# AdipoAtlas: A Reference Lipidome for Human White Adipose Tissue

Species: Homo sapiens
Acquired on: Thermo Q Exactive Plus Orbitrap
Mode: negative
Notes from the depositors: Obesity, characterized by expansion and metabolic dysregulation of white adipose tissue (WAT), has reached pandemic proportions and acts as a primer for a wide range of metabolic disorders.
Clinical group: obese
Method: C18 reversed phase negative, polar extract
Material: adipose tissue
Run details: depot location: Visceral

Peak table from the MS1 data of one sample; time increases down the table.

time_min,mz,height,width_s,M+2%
0.97,232.058,6.7e4,17,-
0.97,341.109,6.4e4,6,-
0.97,290.855,6.1e4,4,-
0.97,315.877,5.9e4,2,-
0.97,743.822,5.5e4,5,-
0.97,504.846,5.2e4,5,-
0.97,681.848,4.7e4,4,-
0.97,455.101,4.7e4,6,-
0.97,880.796,4.6e4,6,-
0.97,1025.800,4.2e4,10,-
0.98,724.872,9.1e5,8,5
0.98,333.938,7.5e5,5,-
0.98,197.963,7.0e5,5,-
0.98,714.843,6.5e5,6,33
0.98,155.874,5.9e5,8,-
0.98,401.925,4.7e5,5,-
0.98,224.803,2.0e5,6,-
0.98,595.858,1.2e5,4,-
0.98,182.977,1.1e5,4,-
0.98,124.991,1.1e5,5,-
0.98,822.838,1.0e5,4,-
0.98,368.871,1.0e5,3,-
0.98,424.833,9.6e4,4,-
0.98,842.785,8.7e4,6,-
0.98,215.033,8.1e4,5,-
0.98,166.964,8.0e4,4,-
0.98,811.809,7.9e4,5,-
0.98,165.894,7.7e4,7,-
0.98,952.798,7.2e4,8,-
0.98,387.114,7.2e4,9,-
0.98,174.898,7.2e4,3,-
0.98,910.773,7.1e4,4,-
0.98,663.845,7.0e4,5,-
0.98,529.868,7.0e4,3,-
0.98,163.043,6.8e4,9,-
0.98,741.862,6.6e4,7,-
0.98,403.048,6.2e4,6,-
0.98,194.936,6.1e4,6,-
0.98,680.849,5.7e4,10,-
0.98,152.002,5.6e4,8,-
0.98,172.022,5.4e4,5,-
0.98,778.815,5.1e4,6,-
0.98,458.867,5.1e4,5,-
0.98,988.789,4.7e4,4,-
0.98,777.816,4.6e4,7,-
0.98,180.033,4.5e4,5,-
0.98,217.054,4.4e4,10,-
0.98,313.134,4.4e4,5,-
0.98,155.035,4.3e4,12,-
0.98,799.820,4.2e4,6,-
0.98,562.804,4.1e4,5,-
0.98,224.951,3.8e4,4,-
0.98,792.859,5.2e5,10,-
0.98,860.846,3.4e5,10,-
0.98,203.018,2.2e5,7,-
0.98,918.805,2.2e5,7,27
0.98,157.872,2.2e5,5,-
0.98,126.905,2.2e5,5,-
0.98,139.007,1.3e5,6,-
0.98,157.871,1.3e5,5,-
0.98,855.832,1.3e5,8,-
0.98,1054.779,1.2e5,7,-
0.98,271.006,1.2e5,7,-
0.98,196.022,1.2e5,6,-
0.98,103.976,1.2e5,6,-
0.98,748.836,1.1e5,9,-
0.98,179.056,1.1e5,8,-
0.98,198.049,1.1e5,7,-
0.98,213.963,1.0e5,5,-
0.98,719.857,9.5e4,9,-
0.98,923.819,8.8e4,9,-
0.98,991.806,7.9e4,8,-
0.98,978.760,7.9e4,5,-
0.98,132.049,7.4e4,6,-
0.98,124.007,7.2e4,6,-
0.98,339.166,6.4e4,7,-
0.98,154.973,6.4e4,7,-
0.98,166.018,6.2e4,7,-
0.98,110.976,6.2e4,6,-
0.98,690.879,6.2e4,12,-
0.98,754.352,5.6e4,4,-
0.98,672.858,5.4e4,13,-
0.98,180.066,5.3e4,10,-
0.98,196.028,4.6e4,4,-
0.98,594.842,4.2e4,5,-
0.98,526.855,4.2e4,5,-
0.98,186.038,4.0e4,9,-
0.99,176.993,4.8e5,7,-
0.99,137.035,4.1e5,11,-
0.99,128.035,2.6e5,10,-
0.99,204.124,2.4e5,11,-
0.99,229.941,2.2e5,7,-
0.99,267.073,2.1e5,12,-
0.99,312.968,1.7e5,4,-
0.99,787.844,1.5e5,8,-
0.99,468.896,1.5e5,6,-
0.99,536.883,1.3e5,4,-
0.99,164.071,1.3e5,11,-
0.99,111.020,1.3e5,14,-
0.99,380.955,1.1e5,6,-
0.99,148.904,1.1e5,5,-
0.99,251.113,1.0e5,11,-
0.99,1190.753,9.7e4,6,-
0.99,889.825,9.4e4,7,-
0.99,332.922,9.3e4,5,-
0.99,195.066,9.2e4,14,-
0.99,188.935,8.6e4,6,-
0.99,400.909,8.5e4,6,-
0.99,374.221,8.2e4,10,-
0.99,294.982,7.7e4,8,-
0.99,159.869,7.6e4,7,-
0.99,604.871,7.4e4,9,-
0.99,1132.795,7.0e4,9,-
0.99,309.056,7.0e4,8,-
0.99,487.305,6.9e4,5,-
0.99,962.827,6.4e4,11,-
0.99,448.943,6.4e4,6,-
0.99,129.019,6.3e4,42,-
0.99,516.930,6.2e4,5,-
0.99,225.061,5.4e4,11,-
0.99,418.932,5.1e4,5,-
0.99,141.894,5.1e4,10,-
0.99,809.850,4.7e4,3,-
0.99,125.024,4.6e4,23,-
0.99,1161.773,4.4e4,6,-
1.00,226.995,3.4e5,11,-
1.00,139.897,1.9e5,8,-
1.00,295.139,1.3e5,7,-
1.00,119.035,1.2e5,9,-
1.00,211.018,1.1e5,9,-
1.00,207.087,1.1e5,9,-
1.00,143.035,1.0e5,12,-
1.00,754.850,9.0e4,5,-
1.00,174.898,9.0e4,3,-
1.00,685.863,8.5e4,8,-
1.00,210.884,7.9e4,9,-
1.00,497.334,7.8e4,10,-
1.00,168.989,6.7e4,5,-
1.00,264.934,5.7e4,8,-
1.00,186.052,5.7e4,11,-
1.00,452.237,5.5e4,3,-
1.00,187.022,5.0e4,7,-
1.00,234.927,3.8e4,6,-
1.00,377.044,3.6e4,13,-
1.00,130.059,3.6e4,16,-
1.01,172.900,2.3e5,10,-
1.01,179.057,8.1e4,8,-
1.01,1122.765,7.8e4,5,-
1.01,169.050,6.8e4,20,-
1.01,133.050,6.7e4,13,-
1.01,446.092,6.6e4,7,-
1.01,134.047,6.1e4,11,-
1.01,148.980,4.7e4,7,-
1.01,234.934,4.4e4,7,-
1.01,164.927,4.4e4,8,-
1.01,231.087,4.1e4,11,-
1.01,383.192,4.0e4,3,-
1.02,292.986,2.1e5,13,-
1.02,146.983,1.6e5,8,-
1.02,758.865,1.1e5,9,-
1.02,142.996,9.1e4,8,-
1.02,163.061,8.6e4,10,-
1.02,254.917,6.2e4,6,-
1.02,350.945,5.6e4,6,-
1.02,285.095,5.4e4,9,-
1.02,316.964,4.3e4,5,-
1.02,278.953,4.2e4,6,-
1.03,360.974,2.0e5,14,-
1.03,1064.808,1.4e5,7,-
1.03,826.853,1.2e5,9,-
1.03,213.038,9.3e4,8,-
1.03,276.955,7.7e4,5,-
1.03,227.053,7.6e4,9,-
1.03,187.061,5.6e4,13,-
1.03,164.947,4.3e4,7,-
1.03,322.904,4.3e4,6,-
1.03,720.360,4.3e4,5,-
1.03,282.958,4.1e4,7,-
1.04,197.043,7.7e4,12,-
1.04,183.027,6.9e4,8,-
1.04,185.043,6.7e4,11,-
1.04,176.896,4.2e4,5,-
1.04,224.999,1.5e5,11,-
1.04,114.936,5.3e4,19,-
1.04,253.069,4.5e4,14,-
1.04,822.340,3.6e4,5,-
1.05,928.834,2.0e5,12,-
1.05,444.094,8.3e4,6,-
1.05,793.862,7.9e4,8,-
1.05,894.840,7.8e4,10,-
1.05,138.913,6.1e4,8,-
1.05,130.087,5.7e4,10,-
1.05,302.101,4.9e4,9,-
1.06,241.069,2.7e5,10,-
1.06,274.962,1.5e5,14,-
1.06,215.053,9.3e4,11,-
1.06,174.899,8.0e4,6,-
1.06,232.929,6.6e4,11,-
1.06,219.087,4.1e4,11,-
1.06,186.113,4.1e4,11,-
